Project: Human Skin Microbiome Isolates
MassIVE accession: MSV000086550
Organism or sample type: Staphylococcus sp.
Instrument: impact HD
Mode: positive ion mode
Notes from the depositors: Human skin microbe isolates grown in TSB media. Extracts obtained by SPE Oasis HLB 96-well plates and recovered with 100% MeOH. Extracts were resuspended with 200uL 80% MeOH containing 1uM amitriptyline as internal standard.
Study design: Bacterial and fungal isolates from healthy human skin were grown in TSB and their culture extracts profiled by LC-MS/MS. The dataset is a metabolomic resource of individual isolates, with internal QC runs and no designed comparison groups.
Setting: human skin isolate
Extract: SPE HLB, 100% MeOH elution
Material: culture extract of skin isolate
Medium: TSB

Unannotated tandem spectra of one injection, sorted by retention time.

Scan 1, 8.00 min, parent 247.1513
mz,intensity
165.0912,10
154.0495,3
149.0675,3
148.0628,20
125.0625,7
124.0598,100
120.0531,2
107.0305,8
83.0268,4

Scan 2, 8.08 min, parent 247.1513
mz,intensity
165.0911,9
148.0630,25
125.0631,5
124.0599,100
120.0521,3
107.0316,11
83.0263,3

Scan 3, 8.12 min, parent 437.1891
mz,intensity
437.1891,100
435.2102,16
379.1676,6
326.1976,7
303.1103,8
229.1371,10
193.0696,6
158.9419,6

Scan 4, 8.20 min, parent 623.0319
mz,intensity
623.0327,100
558.0164,34
541.0043,9
540.0038,94
477.9848,43
475.9909,21
457.9772,5
455.9818,21
415.9662,14
413.9692,16
393.9623,26
373.9588,6
353.9446,8
352.9367,6
351.9469,6
333.9409,5
331.9428,13
289.9306,7
287.9330,5
125.9648,5

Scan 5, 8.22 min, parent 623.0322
mz,intensity
623.0316,84
558.0166,34
541.0085,9
540.0027,100
478.9902,5
477.9857,41
475.9882,24
457.9790,8
455.9824,15
415.9651,14
413.9711,15
393.9629,22
373.9579,5
353.9488,5
351.9510,10
331.9453,10
290.9114,4
289.9323,5
269.9247,6
125.9651,4

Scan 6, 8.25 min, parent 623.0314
mz,intensity
623.0308,100
602.0272,5
558.0135,32
541.0071,14
540.0036,96
477.9850,42
475.9883,22
457.9758,6
455.9847,20
415.9639,14
413.9703,19
393.9630,27
353.9480,5
351.9528,10
333.9388,5
331.9424,14
329.9459,6
289.9292,7
269.9207,5
245.9207,5

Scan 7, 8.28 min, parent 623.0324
mz,intensity
623.0320,89
558.0155,34
541.0051,9
540.0045,100
478.9824,8
477.9856,34
475.9912,19
457.9785,6
455.9809,15
415.9640,11
413.9708,16
395.9606,5
393.9619,26
353.9434,5
351.9490,5
331.9419,10
329.9480,5
289.9308,5
269.9230,5

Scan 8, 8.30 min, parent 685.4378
mz,intensity
685.4377,100
685.3436,1

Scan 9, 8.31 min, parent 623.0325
mz,intensity
623.0308,100
558.0167,27
541.0076,11
540.0038,92
494.0039,4
478.9942,5
477.9846,35
475.9928,22
457.9804,7
455.9825,16
415.9678,12
413.9733,11
393.9625,23
353.9453,5
351.9512,10
333.9436,4
331.9440,10
292.9108,4
289.9285,4
287.9329,8
274.9178,5
269.9291,6

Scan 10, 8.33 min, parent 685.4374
mz,intensity
685.4374,100

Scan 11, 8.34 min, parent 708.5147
mz,intensity
665.4647,7
664.4539,30
663.4537,65
609.4007,10
608.3928,45
607.3916,86
553.3246,5
552.3270,29
551.3266,100
497.2640,9
496.2680,28
495.2634,68
440.2023,5
439.1999,15
226.9370,8
121.0368,4

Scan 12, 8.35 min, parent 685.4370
mz,intensity
685.4370,100
685.3250,1
